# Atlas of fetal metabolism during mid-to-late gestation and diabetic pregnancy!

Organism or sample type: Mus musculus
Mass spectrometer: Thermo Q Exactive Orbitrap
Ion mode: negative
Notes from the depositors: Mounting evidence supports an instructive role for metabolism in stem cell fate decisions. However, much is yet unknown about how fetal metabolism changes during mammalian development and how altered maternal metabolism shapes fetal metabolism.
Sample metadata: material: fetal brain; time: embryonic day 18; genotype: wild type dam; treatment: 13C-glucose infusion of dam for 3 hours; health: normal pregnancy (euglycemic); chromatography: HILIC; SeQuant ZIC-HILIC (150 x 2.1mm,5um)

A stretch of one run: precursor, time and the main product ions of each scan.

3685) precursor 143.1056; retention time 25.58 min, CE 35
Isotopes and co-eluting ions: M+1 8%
data <- data.frame(mz = c(52.8983, 54.9544, 73.8796, 78.9980, 99.0431, 100.9822, 119.1223, 135.0369, 143.1055),
  h = c(3, 3, 4, 9, 16, 4, 4, 4, 100))

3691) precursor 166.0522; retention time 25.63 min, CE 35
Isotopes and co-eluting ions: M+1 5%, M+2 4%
data <- data.frame(mz = c(68.9940, 79.9554, 80.9633, 166.0521),
  h = c(5, 38, 3, 100))

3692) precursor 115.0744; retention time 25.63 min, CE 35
data <- data.frame(mz = c(68.9938, 71.0121, 71.0485, 77.0814, 99.0119, 107.9843, 109.1273, 115.0744),
  h = c(7, 100, 11, 4, 4, 4, 4, 59))

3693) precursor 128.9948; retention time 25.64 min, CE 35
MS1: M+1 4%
data <- data.frame(mz = c(54.0351, 57.9321, 58.9921, 68.9940, 72.8993, 83.0279, 85.0277, 128.9949),
  h = c(3, 3, 86, 70, 3, 3, 8, 100))

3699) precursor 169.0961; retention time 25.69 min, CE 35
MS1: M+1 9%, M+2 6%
data <- data.frame(mz = c(59.0386, 60.0072, 66.0329, 68.0124, 71.0119, 85.9604, 96.0707, 124.8911, 125.0948, 140.0691, 142.1215, 160.9697, 169.0960),
  h = c(1, 2, 2, 2, 8, 2, 2, 2, 4, 3, 3, 2, 100))

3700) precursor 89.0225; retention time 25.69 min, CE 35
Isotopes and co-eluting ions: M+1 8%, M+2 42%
data <- data.frame(mz = c(59.0116, 72.9910, 73.0097, 78.0407, 81.0529, 89.0225),
  h = c(3, 3, 6, 3, 3, 100))

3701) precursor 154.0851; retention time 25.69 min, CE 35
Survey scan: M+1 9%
data <- data.frame(mz = c(64.0125, 82.1147, 110.0594, 127.0234, 154.0853),
  h = c(6, 6, 9, 13, 100))

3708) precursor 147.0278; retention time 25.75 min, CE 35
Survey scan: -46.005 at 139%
data <- data.frame(mz = c(60.9457, 64.6511, 107.2076, 126.0669, 139.4900),
  h = c(97, 90, 98, 100, 100))

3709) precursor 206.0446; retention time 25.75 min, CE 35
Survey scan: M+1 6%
data <- data.frame(mz = c(79.9554, 166.0522),
  h = c(6, 100))

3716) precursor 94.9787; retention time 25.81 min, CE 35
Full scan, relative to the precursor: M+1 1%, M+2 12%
data <- data.frame(mz = c(76.9681, 94.9786),
  h = c(100, 83))

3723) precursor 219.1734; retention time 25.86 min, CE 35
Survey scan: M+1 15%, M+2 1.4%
data <- data.frame(mz = c(219.0897, 219.1140, 219.1379, 219.1734, 219.2189, 219.2686),
  h = c(1, 1, 1, 100, 1, 1))

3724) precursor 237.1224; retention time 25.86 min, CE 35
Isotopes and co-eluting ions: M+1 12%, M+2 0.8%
data <- data.frame(mz = c(55.9152, 95.8721, 101.9590, 166.0521, 170.1340, 173.9176, 193.1326, 237.1224),
  h = c(1, 1, 1, 23, 1, 1, 14, 100))

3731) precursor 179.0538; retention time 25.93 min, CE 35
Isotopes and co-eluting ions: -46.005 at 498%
data <- data.frame(mz = c(56.9685, 70.0169, 87.0071, 126.0555, 159.9169, 161.0428, 179.0536),
  h = c(45, 42, 55, 60, 47, 100, 87))

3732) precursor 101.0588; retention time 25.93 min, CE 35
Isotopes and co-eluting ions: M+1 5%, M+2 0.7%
data <- data.frame(mz = c(56.9941, 60.9914, 99.0407, 101.0588),
  h = c(68, 39, 2, 100))

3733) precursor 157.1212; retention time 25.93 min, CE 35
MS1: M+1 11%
data <- data.frame(mz = c(90.9694, 95.0485, 113.0587, 157.1213),
  h = c(3, 3, 13, 100))

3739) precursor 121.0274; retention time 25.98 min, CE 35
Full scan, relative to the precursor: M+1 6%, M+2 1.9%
data <- data.frame(mz = c(73.9795, 93.0325, 94.9908, 121.0275),
  h = c(7, 10, 25, 100))

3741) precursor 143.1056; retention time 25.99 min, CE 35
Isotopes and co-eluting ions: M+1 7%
data <- data.frame(mz = c(99.0435, 143.1055),
  h = c(13, 100))

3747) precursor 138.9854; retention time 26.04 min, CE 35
data <- data.frame(mz = c(56.7943, 58.4125, 58.4557, 60.8698, 64.3351, 73.0277, 78.9572, 92.5954, 109.2549, 113.9329),
  h = c(21, 19, 22, 19, 21, 33, 100, 24, 22, 94))

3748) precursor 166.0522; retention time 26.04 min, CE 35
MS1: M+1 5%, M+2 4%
data <- data.frame(mz = c(68.9940, 79.9555, 80.9633, 122.9656, 166.0522),
  h = c(5, 36, 3, 1, 100))

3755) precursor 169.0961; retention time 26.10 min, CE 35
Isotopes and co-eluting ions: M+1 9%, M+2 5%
data <- data.frame(mz = c(66.0327, 71.0118, 71.9614, 80.8844, 81.9511, 114.8412, 125.0950, 138.1200, 142.1214, 151.9963, 169.0961),
  h = c(2, 8, 2, 2, 3, 2, 4, 2, 4, 2, 100))

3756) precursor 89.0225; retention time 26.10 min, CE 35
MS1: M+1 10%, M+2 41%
data <- data.frame(mz = c(71.0119, 73.0096, 89.0225),
  h = c(5, 5, 100))

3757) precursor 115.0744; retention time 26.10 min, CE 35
data <- data.frame(mz = c(59.0120, 60.9920, 63.9891, 68.9938, 71.0121, 71.0483, 115.0744),
  h = c(5, 4, 4, 8, 100, 23, 60))

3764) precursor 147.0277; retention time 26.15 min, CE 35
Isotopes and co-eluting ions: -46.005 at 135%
data <- data.frame(mz = c(54.4674, 147.0272),
  h = c(72, 100))

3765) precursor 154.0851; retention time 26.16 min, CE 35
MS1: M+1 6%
data <- data.frame(mz = c(57.4113, 78.4640, 87.4286, 91.2438, 97.4963, 109.6340, 110.0590, 127.0242, 130.5548, 154.0853),
  h = c(5, 6, 7, 7, 7, 7, 7, 14, 6, 100))

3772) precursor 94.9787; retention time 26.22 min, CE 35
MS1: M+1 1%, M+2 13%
data <- data.frame(mz = c(76.9682, 94.9786),
  h = c(100, 84))

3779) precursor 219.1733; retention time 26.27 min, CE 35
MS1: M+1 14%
data <- data.frame(mz = c(219.0782, 219.1135, 219.1734, 219.2104, 219.2582),
  h = c(1, 1, 100, 1, 1))

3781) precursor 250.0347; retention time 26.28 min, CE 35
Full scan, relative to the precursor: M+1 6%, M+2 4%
data <- data.frame(mz = c(166.0522),
  h = c(100))

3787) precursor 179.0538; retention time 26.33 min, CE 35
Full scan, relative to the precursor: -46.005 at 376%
data <- data.frame(mz = c(51.0214, 87.0070, 161.0444, 179.0542),
  h = c(34, 98, 70, 100))

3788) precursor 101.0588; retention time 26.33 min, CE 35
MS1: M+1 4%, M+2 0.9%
data <- data.frame(mz = c(56.9941, 60.9914, 73.0278, 99.0408, 101.0588),
  h = c(77, 42, 3, 4, 100))

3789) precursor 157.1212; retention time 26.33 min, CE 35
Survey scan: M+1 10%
data <- data.frame(mz = c(78.0002, 90.9693, 95.9994, 113.0589, 134.9709, 157.1214),
  h = c(2, 4, 2, 10, 2, 100))
